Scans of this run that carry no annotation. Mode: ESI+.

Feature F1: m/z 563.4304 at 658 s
[
    m/z: 563.4282; I: 1.00
    m/z: 311.2166; I: 0.09
    m/z: 561.4120; I: 0.07
    m/z: 191.1786; I: 0.06
    m/z: 257.2502; I: 0.05
    m/z: 293.2095; I: 0.04
    m/z: 147.1204; I: 0.03
    m/z: 133.1040; I: 0.03
    m/z: 375.2442; I: 0.03
    m/z: 145.1000; I: 0.03
    m/z: 381.3268; I: 0.03
    m/z: 560.3842; I: 0.03
    m/z: 149.1294; I: 0.03
    m/z: 261.2245; I: 0.03
]

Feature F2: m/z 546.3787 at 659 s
[
    m/z: 546.3743; I: 1.00
    m/z: 544.3597; I: 0.27
    m/z: 377.1962; I: 0.13
    m/z: 183.0644; I: 0.13
    m/z: 225.0714; I: 0.11
    m/z: 165.0531; I: 0.11
    m/z: 489.3160; I: 0.10
    m/z: 464.2169; I: 0.09
    m/z: 243.0904; I: 0.08
    m/z: 438.2163; I: 0.07
    m/z: 137.0587; I: 0.07
    m/z: 275.1180; I: 0.07
    m/z: 378.1820; I: 0.07
    m/z: 409.2054; I: 0.07
]

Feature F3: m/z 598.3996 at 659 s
[
    m/z: 598.3936; I: 1.00
    m/z: 595.9191; I: 0.18
    m/z: 596.4160; I: 0.17
    m/z: 313.2709; I: 0.15
    m/z: 577.5333; I: 0.09
    m/z: 596.5333; I: 0.08
    m/z: 339.2918; I: 0.07
    m/z: 340.2956; I: 0.06
    m/z: 588.4088; I: 0.06
    m/z: 595.2859; I: 0.06
    m/z: 582.4653; I: 0.06
    m/z: 291.2906; I: 0.06
    m/z: 147.1180; I: 0.06
    m/z: 595.5217; I: 0.06
]

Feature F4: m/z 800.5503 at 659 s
[
    m/z: 800.5496; I: 1.00
    m/z: 624.5180; I: 0.37
    m/z: 625.5221; I: 0.16
    m/z: 798.6158; I: 0.07
    m/z: 184.0756; I: 0.06
    m/z: 398.2808; I: 0.04
    m/z: 798.6628; I: 0.04
    m/z: 414.2425; I: 0.04
    m/z: 555.8094; I: 0.04
    m/z: 368.2291; I: 0.04
    m/z: 314.2874; I: 0.03
    m/z: 516.3328; I: 0.03
    m/z: 461.2743; I: 0.03
    m/z: 574.3201; I: 0.03
]

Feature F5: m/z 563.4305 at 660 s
[
    m/z: 563.4290; I: 1.00
    m/z: 191.1778; I: 0.11
    m/z: 311.2225; I: 0.07
    m/z: 561.4135; I: 0.05
    m/z: 561.4698; I: 0.05
    m/z: 293.2122; I: 0.04
    m/z: 560.4044; I: 0.03
    m/z: 273.2231; I: 0.03
    m/z: 192.1818; I: 0.02
    m/z: 276.1997; I: 0.02
    m/z: 121.1012; I: 0.02
    m/z: 439.2444; I: 0.02
    m/z: 219.0575; I: 0.02
    m/z: 503.3350; I: 0.02
]

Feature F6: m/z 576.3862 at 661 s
[
    m/z: 576.3837; I: 1.00
    m/z: 573.4516; I: 0.27
    m/z: 574.4460; I: 0.13
    m/z: 573.9067; I: 0.12
    m/z: 109.0978; I: 0.07
    m/z: 565.3936; I: 0.05
    m/z: 465.2411; I: 0.05
    m/z: 427.2646; I: 0.04
    m/z: 125.0982; I: 0.04
    m/z: 565.8859; I: 0.03
    m/z: 467.2633; I: 0.03
    m/z: 345.2209; I: 0.03
    m/z: 459.3249; I: 0.03
    m/z: 566.9108; I: 0.03
]

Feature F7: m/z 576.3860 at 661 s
[
    m/z: 576.3824; I: 1.00
    m/z: 573.4474; I: 0.21
    m/z: 574.4089; I: 0.20
    m/z: 573.9021; I: 0.14
    m/z: 574.4469; I: 0.12
    m/z: 565.3970; I: 0.07
    m/z: 467.2578; I: 0.07
    m/z: 550.2570; I: 0.05
    m/z: 119.0817; I: 0.05
    m/z: 169.0487; I: 0.05
    m/z: 565.8909; I: 0.05
    m/z: 439.7771; I: 0.04
    m/z: 465.2400; I: 0.04
    m/z: 427.2749; I: 0.03
]

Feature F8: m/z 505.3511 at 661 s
[
    m/z: 505.3484; I: 1.00
    m/z: 503.3372; I: 0.74
    m/z: 391.2079; I: 0.11
    m/z: 145.1057; I: 0.10
    m/z: 393.2226; I: 0.08
    m/z: 279.0853; I: 0.08
    m/z: 235.2045; I: 0.08
    m/z: 503.4730; I: 0.07
    m/z: 170.1556; I: 0.07
    m/z: 394.2206; I: 0.06
    m/z: 435.2510; I: 0.06
    m/z: 186.0175; I: 0.05
    m/z: 293.2216; I: 0.05
    m/z: 280.0936; I: 0.05
]

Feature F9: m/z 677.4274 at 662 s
[
    m/z: 677.4224; I: 1.00
    m/z: 548.3824; I: 0.22
    m/z: 279.0873; I: 0.16
    m/z: 675.4836; I: 0.16
    m/z: 506.2692; I: 0.12
    m/z: 534.3628; I: 0.12
    m/z: 505.2718; I: 0.12
    m/z: 565.3014; I: 0.11
    m/z: 507.2729; I: 0.10
    m/z: 618.4156; I: 0.09
    m/z: 616.4373; I: 0.09
    m/z: 674.4633; I: 0.09
    m/z: 201.1085; I: 0.09
    m/z: 621.4517; I: 0.09
]

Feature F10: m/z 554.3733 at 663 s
[
    m/z: 554.3690; I: 1.00
    m/z: 239.0592; I: 0.14
    m/z: 551.8903; I: 0.13
    m/z: 257.0669; I: 0.10
    m/z: 551.3540; I: 0.10
    m/z: 195.0636; I: 0.09
    m/z: 552.3814; I: 0.09
    m/z: 221.0445; I: 0.08
    m/z: 241.0667; I: 0.08
    m/z: 551.4970; I: 0.08
    m/z: 313.1317; I: 0.07
    m/z: 177.0523; I: 0.07
    m/z: 551.4565; I: 0.07
    m/z: 169.0505; I: 0.07
]

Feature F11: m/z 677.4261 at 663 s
[
    m/z: 677.4228; I: 1.00
    m/z: 505.2742; I: 0.31
    m/z: 393.1517; I: 0.10
    m/z: 506.2844; I: 0.10
    m/z: 261.0781; I: 0.08
    m/z: 548.3904; I: 0.08
    m/z: 674.4542; I: 0.08
    m/z: 618.4089; I: 0.07
    m/z: 675.4594; I: 0.07
    m/z: 565.2997; I: 0.07
    m/z: 279.0886; I: 0.06
    m/z: 450.2827; I: 0.06
    m/z: 617.4099; I: 0.06
    m/z: 437.2534; I: 0.06
]

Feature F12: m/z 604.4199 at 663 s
[
    m/z: 604.4177; I: 1.00
    m/z: 547.2699; I: 0.66
    m/z: 548.2684; I: 0.31
    m/z: 601.4660; I: 0.29
    m/z: 503.3348; I: 0.22
    m/z: 460.2213; I: 0.14
    m/z: 549.2762; I: 0.12
    m/z: 602.4616; I: 0.12
    m/z: 461.2299; I: 0.11
    m/z: 177.0552; I: 0.11
    m/z: 532.2421; I: 0.11
    m/z: 391.2145; I: 0.10
    m/z: 447.2197; I: 0.10
    m/z: 459.2095; I: 0.09
]

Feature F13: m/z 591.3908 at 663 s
[
    m/z: 591.3932; I: 1.00
    m/z: 589.4310; I: 0.21
    m/z: 589.3895; I: 0.14
    m/z: 234.1442; I: 0.13
    m/z: 478.2740; I: 0.13
    m/z: 588.4303; I: 0.11
    m/z: 480.2755; I: 0.11
    m/z: 355.0705; I: 0.10
    m/z: 339.2877; I: 0.09
    m/z: 356.0788; I: 0.09
    m/z: 577.5316; I: 0.09
    m/z: 483.3035; I: 0.08
    m/z: 313.2670; I: 0.08
    m/z: 346.2675; I: 0.08
]

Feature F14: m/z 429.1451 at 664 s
[
    m/z: 429.1436; I: 1.00
    m/z: 427.1445; I: 0.81
    m/z: 427.3552; I: 0.27
    m/z: 191.1063; I: 0.16
    m/z: 327.3445; I: 0.13
    m/z: 188.1149; I: 0.11
    m/z: 194.1971; I: 0.11
    m/z: 173.0968; I: 0.09
    m/z: 328.3386; I: 0.08
    m/z: 293.2189; I: 0.07
    m/z: 261.2048; I: 0.07
    m/z: 230.1655; I: 0.07
    m/z: 257.2659; I: 0.07
    m/z: 107.0839; I: 0.07
]

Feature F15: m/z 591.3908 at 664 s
[
    m/z: 591.3893; I: 1.00
    m/z: 478.2795; I: 0.17
    m/z: 479.2668; I: 0.10
    m/z: 339.2916; I: 0.10
    m/z: 589.4347; I: 0.09
    m/z: 589.3940; I: 0.08
    m/z: 177.0537; I: 0.07
    m/z: 589.5145; I: 0.07
    m/z: 588.4288; I: 0.06
    m/z: 133.0989; I: 0.06
    m/z: 282.0576; I: 0.06
    m/z: 313.2834; I: 0.06
    m/z: 356.0700; I: 0.05
    m/z: 577.5212; I: 0.05
]

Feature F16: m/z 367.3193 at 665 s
[
    m/z: 367.3183; I: 1.00
    m/z: 365.1783; I: 0.11
    m/z: 349.3423; I: 0.09
    m/z: 365.2928; I: 0.08
    m/z: 299.0742; I: 0.08
    m/z: 285.0131; I: 0.06
    m/z: 326.3429; I: 0.06
    m/z: 327.3501; I: 0.06
    m/z: 365.1300; I: 0.05
    m/z: 309.2801; I: 0.05
]

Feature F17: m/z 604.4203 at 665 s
[
    m/z: 547.2677; I: 1.00
    m/z: 604.4155; I: 0.71
    m/z: 601.4669; I: 0.54
    m/z: 223.1385; I: 0.29
    m/z: 602.4061; I: 0.29
    m/z: 602.3733; I: 0.28
    m/z: 177.0558; I: 0.27
    m/z: 548.2683; I: 0.27
    m/z: 601.4013; I: 0.24
    m/z: 503.3253; I: 0.23
    m/z: 602.4753; I: 0.19
    m/z: 435.2969; I: 0.18
    m/z: 461.2776; I: 0.18
    m/z: 123.1130; I: 0.18
]

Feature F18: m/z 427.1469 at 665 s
[
    m/z: 427.1447; I: 1.00
    m/z: 326.3417; I: 0.67
    m/z: 327.3446; I: 0.28
    m/z: 425.3757; I: 0.26
    m/z: 205.1936; I: 0.22
    m/z: 256.2630; I: 0.20
    m/z: 109.0995; I: 0.14
    m/z: 191.1779; I: 0.13
    m/z: 207.1691; I: 0.11
    m/z: 107.0840; I: 0.11
    m/z: 407.3609; I: 0.10
    m/z: 177.1601; I: 0.10
    m/z: 228.2312; I: 0.09
    m/z: 269.2219; I: 0.09
]

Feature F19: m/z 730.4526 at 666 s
[
    m/z: 730.4485; I: 1.00
    m/z: 346.1638; I: 0.18
    m/z: 306.1690; I: 0.14
    m/z: 300.1591; I: 0.12
    m/z: 670.4293; I: 0.11
    m/z: 260.1636; I: 0.10
    m/z: 318.1692; I: 0.10
    m/z: 328.1538; I: 0.10
    m/z: 672.4448; I: 0.09
    m/z: 611.4031; I: 0.08
    m/z: 558.3049; I: 0.08
    m/z: 671.4279; I: 0.07
    m/z: 272.1661; I: 0.07
    m/z: 282.1488; I: 0.07
]

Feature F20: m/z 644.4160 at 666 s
[
    m/z: 644.4124; I: 1.00
    m/z: 474.2788; I: 0.15
    m/z: 280.1527; I: 0.15
    m/z: 256.1324; I: 0.14
    m/z: 234.1483; I: 0.14
    m/z: 584.3934; I: 0.12
    m/z: 534.3036; I: 0.09
    m/z: 320.1471; I: 0.08
    m/z: 472.2658; I: 0.08
    m/z: 302.1372; I: 0.08
    m/z: 262.1460; I: 0.08
    m/z: 235.1528; I: 0.08
    m/z: 586.4076; I: 0.08
    m/z: 207.1353; I: 0.07
]

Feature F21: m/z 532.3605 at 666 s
[
    m/z: 532.3577; I: 1.00
    m/z: 530.3794; I: 0.12
    m/z: 529.3926; I: 0.09
    m/z: 521.3693; I: 0.08
    m/z: 395.2230; I: 0.07
    m/z: 232.1279; I: 0.05
    m/z: 529.8808; I: 0.04
    m/z: 157.1075; I: 0.04
    m/z: 430.1488; I: 0.04
    m/z: 530.4471; I: 0.04
    m/z: 521.8675; I: 0.04
    m/z: 530.3242; I: 0.04
    m/z: 109.1056; I: 0.04
    m/z: 153.0923; I: 0.03
]

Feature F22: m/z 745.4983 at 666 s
[
    m/z: 745.4919; I: 1.00
    m/z: 685.4690; I: 0.19
    m/z: 365.1757; I: 0.17
    m/z: 551.3644; I: 0.15
    m/z: 664.4916; I: 0.14
    m/z: 663.4871; I: 0.11
    m/z: 491.3520; I: 0.09
    m/z: 186.1218; I: 0.08
    m/z: 244.1647; I: 0.08
    m/z: 742.5181; I: 0.08
    m/z: 295.1653; I: 0.08
    m/z: 741.5107; I: 0.08
    m/z: 233.1775; I: 0.07
    m/z: 277.1552; I: 0.07
]

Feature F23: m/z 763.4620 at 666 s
[
    m/z: 763.4592; I: 1.00
    m/z: 760.4973; I: 0.58
    m/z: 761.5032; I: 0.42
    m/z: 703.4410; I: 0.32
    m/z: 259.0984; I: 0.28
    m/z: 591.3041; I: 0.18
    m/z: 760.6122; I: 0.14
    m/z: 305.0973; I: 0.14
    m/z: 593.3151; I: 0.13
    m/z: 644.4202; I: 0.13
    m/z: 277.1076; I: 0.13
    m/z: 287.0901; I: 0.13
    m/z: 419.1651; I: 0.13
    m/z: 354.1522; I: 0.12
]

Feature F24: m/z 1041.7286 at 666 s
[
    m/z: 1041.7264; I: 1.00
    m/z: 477.3198; I: 0.07
    m/z: 563.3500; I: 0.06
    m/z: 1038.7874; I: 0.06
    m/z: 279.1568; I: 0.06
    m/z: 1037.7759; I: 0.05
    m/z: 133.0853; I: 0.04
    m/z: 564.3528; I: 0.04
    m/z: 782.3868; I: 0.04
    m/z: 88.9941; I: 0.04
    m/z: 644.9097; I: 0.04
    m/z: 553.5050; I: 0.04
    m/z: 1039.5701; I: 0.04
    m/z: 477.2670; I: 0.04
]

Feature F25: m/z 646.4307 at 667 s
[
    m/z: 646.4277; I: 1.00
    m/z: 644.4135; I: 0.64
    m/z: 234.1488; I: 0.23
    m/z: 586.4062; I: 0.16
    m/z: 474.2809; I: 0.15
    m/z: 320.1498; I: 0.13
    m/z: 534.2992; I: 0.10
    m/z: 584.3928; I: 0.10
    m/z: 223.0964; I: 0.10
    m/z: 262.1425; I: 0.08
    m/z: 280.1541; I: 0.08
    m/z: 472.2680; I: 0.08
    m/z: 302.1371; I: 0.07
    m/z: 216.0989; I: 0.07
]

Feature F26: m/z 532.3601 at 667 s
[
    m/z: 532.3558; I: 1.00
    m/z: 521.3695; I: 0.15
    m/z: 530.3796; I: 0.14
    m/z: 530.4163; I: 0.11
    m/z: 529.3935; I: 0.10
    m/z: 516.3999; I: 0.09
    m/z: 350.1964; I: 0.08
    m/z: 529.3603; I: 0.08
    m/z: 458.2432; I: 0.07
    m/z: 507.2667; I: 0.07
    m/z: 530.3297; I: 0.07
    m/z: 442.2373; I: 0.07
    m/z: 263.2132; I: 0.07
    m/z: 292.2384; I: 0.06
]

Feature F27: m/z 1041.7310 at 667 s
[
    m/z: 1041.7250; I: 1.00
    m/z: 591.3860; I: 0.36
    m/z: 1037.7653; I: 0.13
    m/z: 563.3552; I: 0.10
    m/z: 592.3849; I: 0.09
    m/z: 560.3879; I: 0.08
    m/z: 1038.6436; I: 0.06
    m/z: 564.4088; I: 0.06
    m/z: 565.3619; I: 0.06
    m/z: 478.3287; I: 0.06
    m/z: 477.3193; I: 0.06
    m/z: 263.1434; I: 0.05
    m/z: 146.1186; I: 0.05
    m/z: 645.4149; I: 0.05
]

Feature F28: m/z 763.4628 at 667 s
[
    m/z: 763.4595; I: 1.00
    m/z: 760.4988; I: 0.70
    m/z: 761.5024; I: 0.39
    m/z: 703.4347; I: 0.26
    m/z: 700.4719; I: 0.19
    m/z: 531.2867; I: 0.16
    m/z: 591.3143; I: 0.16
    m/z: 643.4222; I: 0.14
    m/z: 184.0760; I: 0.13
    m/z: 592.3184; I: 0.11
    m/z: 651.3187; I: 0.10
    m/z: 293.1736; I: 0.10
    m/z: 419.1637; I: 0.10
    m/z: 704.4350; I: 0.09
]

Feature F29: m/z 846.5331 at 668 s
[
    m/z: 846.5331; I: 1.00
    m/z: 786.5070; I: 0.29
    m/z: 535.2736; I: 0.23
    m/z: 789.4721; I: 0.18
    m/z: 843.5296; I: 0.18
    m/z: 534.2689; I: 0.17
    m/z: 844.5192; I: 0.16
    m/z: 388.1781; I: 0.16
    m/z: 734.4182; I: 0.15
    m/z: 303.1196; I: 0.15
    m/z: 564.3561; I: 0.15
    m/z: 674.3876; I: 0.14
    m/z: 536.2717; I: 0.13
    m/z: 790.4869; I: 0.13
]

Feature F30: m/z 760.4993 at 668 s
[
    m/z: 760.4974; I: 1.00
    m/z: 703.4380; I: 0.37
    m/z: 591.3133; I: 0.34
    m/z: 184.0717; I: 0.27
    m/z: 757.4894; I: 0.26
    m/z: 700.4715; I: 0.25
    m/z: 305.1021; I: 0.21
    m/z: 531.2946; I: 0.21
    m/z: 758.4854; I: 0.21
    m/z: 259.0955; I: 0.17
    m/z: 323.1123; I: 0.17
    m/z: 704.4398; I: 0.17
    m/z: 588.3491; I: 0.15
    m/z: 643.4209; I: 0.14
]

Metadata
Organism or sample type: Cyanobacteria
Mass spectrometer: maXis
Preparation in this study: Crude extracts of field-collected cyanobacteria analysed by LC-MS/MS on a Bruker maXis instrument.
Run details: method: maXis LC-MS/MS; material: field-collected marine cyanobacteria crude extract
Study: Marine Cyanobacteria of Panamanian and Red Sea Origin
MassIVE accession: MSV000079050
